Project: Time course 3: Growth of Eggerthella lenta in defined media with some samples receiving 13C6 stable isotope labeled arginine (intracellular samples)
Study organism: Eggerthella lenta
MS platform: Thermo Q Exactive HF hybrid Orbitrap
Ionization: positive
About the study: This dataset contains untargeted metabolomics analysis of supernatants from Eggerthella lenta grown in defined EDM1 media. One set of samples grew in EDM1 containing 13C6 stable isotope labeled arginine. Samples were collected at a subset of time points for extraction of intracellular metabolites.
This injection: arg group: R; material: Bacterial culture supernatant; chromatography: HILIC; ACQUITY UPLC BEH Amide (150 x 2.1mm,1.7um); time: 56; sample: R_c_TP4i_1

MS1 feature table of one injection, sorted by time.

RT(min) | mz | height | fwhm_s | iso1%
2.70 | 437.7965 | 3.4e4 | 7 | -
2.70 | 214.0603 | 9.6e4 | 3 | -
2.70 | 438.8348 | 9.2e4 | 5 | -
2.70 | 214.1226 | 7.7e4 | 11 | -
2.70 | 181.1335 | 5.1e4 | 28 | -
2.70 | 292.9043 | 5.0e4 | 3 | -
2.70 | 337.1213 | 4.3e4 | 15 | -
2.70 | 217.1542 | 4.2e4 | 10 | -
2.70 | 179.0642 | 4.1e4 | 13 | -
2.70 | 121.0650 | 3.9e4 | 5 | -
2.70 | 187.0169 | 3.6e4 | 4 | -
2.70 | 89.0792 | 3.5e4 | 6 | -
2.71 | 196.2195 | 8.6e4 | 16 | -
2.71 | 141.9901 | 7.1e4 | 7 | -
2.71 | 99.0136 | 5.1e4 | 2 | -
2.72 | 357.2830 | 5.4e4 | 11 | -
2.72 | 181.0149 | 4.0e4 | 12 | -
2.72 | 200.0744 | 3.7e4 | 50 | -
2.72 | 214.2097 | 3.6e4 | 11 | -
2.72 | 268.1394 | 3.4e4 | 5 | -
2.75 | 357.3478 | 2.6e5 | 4 | 20
2.75 | 356.2799 | 2.5e5 | 11 | -
2.75 | 200.2371 | 1.1e5 | 8 | -
2.75 | 141.9693 | 7.5e4 | 10 | -
2.75 | 99.0138 | 7.4e4 | 7 | -
2.75 | 196.1560 | 7.4e4 | 10 | -
2.75 | 183.0019 | 6.2e4 | 8 | -
2.75 | 214.0535 | 6.0e4 | 12 | -
2.75 | 187.9812 | 5.1e4 | 33 | -
2.75 | 300.2021 | 3.9e4 | 22 | -
2.75 | 182.0221 | 3.3e4 | 11 | -
2.75 | 61.0658 | 3.2e4 | 3 | -
2.76 | 144.9626 | 5.0e4 | 14 | -
2.76 | 110.5219 | 4.5e4 | 13 | -
2.76 | 304.9021 | 3.9e4 | 29 | -
2.76 | 145.1337 | 3.7e4 | 5 | -
2.76 | 215.0356 | 3.4e4 | 6 | -
2.76 | 160.1333 | 3.3e4 | 8 | -
2.77 | 302.2693 | 1.2e5 | 14 | -
2.77 | 246.2708 | 3.7e4 | 3 | -
2.77 | 210.1848 | 3.2e4 | 5 | -
2.78 | 288.2709 | 3.3e4 | 4 | -
2.79 | 227.2197 | 3.9e4 | 4 | -
2.79 | 214.0489 | 3.8e4 | 6 | -
2.80 | 201.9763 | 5.8e4 | 63 | -
2.80 | 98.0137 | 4.9e4 | 5 | -
2.80 | 260.2589 | 3.8e4 | 5 | -
2.80 | 215.1519 | 3.6e4 | 3 | -
2.80 | 214.0397 | 3.6e4 | 3 | -
2.80 | 193.1426 | 3.4e4 | 7 | -
2.80 | 218.0912 | 3.2e4 | 4 | -
2.81 | 183.9849 | 1.4e5 | 4 | -
2.81 | 141.9707 | 5.0e4 | 13 | -
2.81 | 168.9198 | 3.4e4 | 3 | -
2.83 | 214.0704 | 3.0e5 | 6 | -
2.83 | 214.1489 | 2.3e5 | 6 | -
2.83 | 141.9536 | 2.2e5 | 9 | -
2.83 | 214.9718 | 1.3e5 | 14 | -
2.83 | 196.1526 | 7.1e4 | 6 | -
2.83 | 214.1269 | 5.1e4 | 18 | -
2.83 | 213.9676 | 5.0e4 | 10 | -
2.83 | 228.0083 | 4.1e4 | 6 | -
2.83 | 309.8954 | 3.8e4 | 16 | -
2.83 | 152.0476 | 3.1e4 | 6 | -
2.84 | 299.3060 | 1.1e5 | 6 | -
2.84 | 144.9756 | 8.6e4 | 19 | -
2.84 | 182.9692 | 7.1e4 | 17 | -
2.84 | 156.1385 | 3.8e4 | 13 | -
2.84 | 161.9735 | 3.5e4 | 9 | -
2.85 | 214.0354 | 1.6e5 | 5 | -
2.85 | 196.2216 | 6.4e4 | 12 | -
2.85 | 119.9752 | 3.2e4 | 36 | -
2.86 | 183.0321 | 5.0e4 | 15 | -
2.86 | 140.9668 | 4.9e4 | 9 | -
2.86 | 90.5070 | 3.4e4 | 8 | -
2.87 | 141.9286 | 7.0e4 | 7 | -
2.87 | 482.4057 | 4.3e4 | 13 | -
2.87 | 198.1769 | 2.8e5 | 18 | -
2.87 | 127.0867 | 7.3e4 | 27 | -
2.87 | 230.2476 | 6.8e4 | 12 | -
2.87 | 91.0503 | 6.4e4 | 52 | -
2.87 | 89.0791 | 3.7e4 | 22 | -
2.87 | 272.2948 | 3.6e4 | 6 | -
2.88 | 214.0672 | 1.8e5 | 5 | -
2.88 | 215.1043 | 1.1e5 | 7 | -
2.88 | 190.1230 | 6.6e4 | 224 | -
2.88 | 159.0265 | 4.9e4 | 5 | -
2.88 | 197.9800 | 3.8e4 | 16 | -
2.88 | 154.1228 | 3.7e4 | 16 | -
2.88 | 248.8625 | 3.4e4 | 11 | -
2.88 | 536.7274 | 3.2e4 | 14 | -
2.89 | 74.0851 | 6.0e4 | 7 | -
2.89 | 232.1131 | 3.7e4 | 5 | -
2.90 | 144.9888 | 8.3e4 | 30 | -
2.90 | 136.1122 | 7.9e4 | 6 | -
2.90 | 432.8229 | 4.8e4 | 23 | -
2.91 | 218.2119 | 1.6e5 | 9 | -
2.91 | 213.2081 | 1.0e5 | 14 | -
2.91 | 198.1955 | 8.6e4 | 11 | -
2.91 | 196.1186 | 8.0e4 | 84 | -
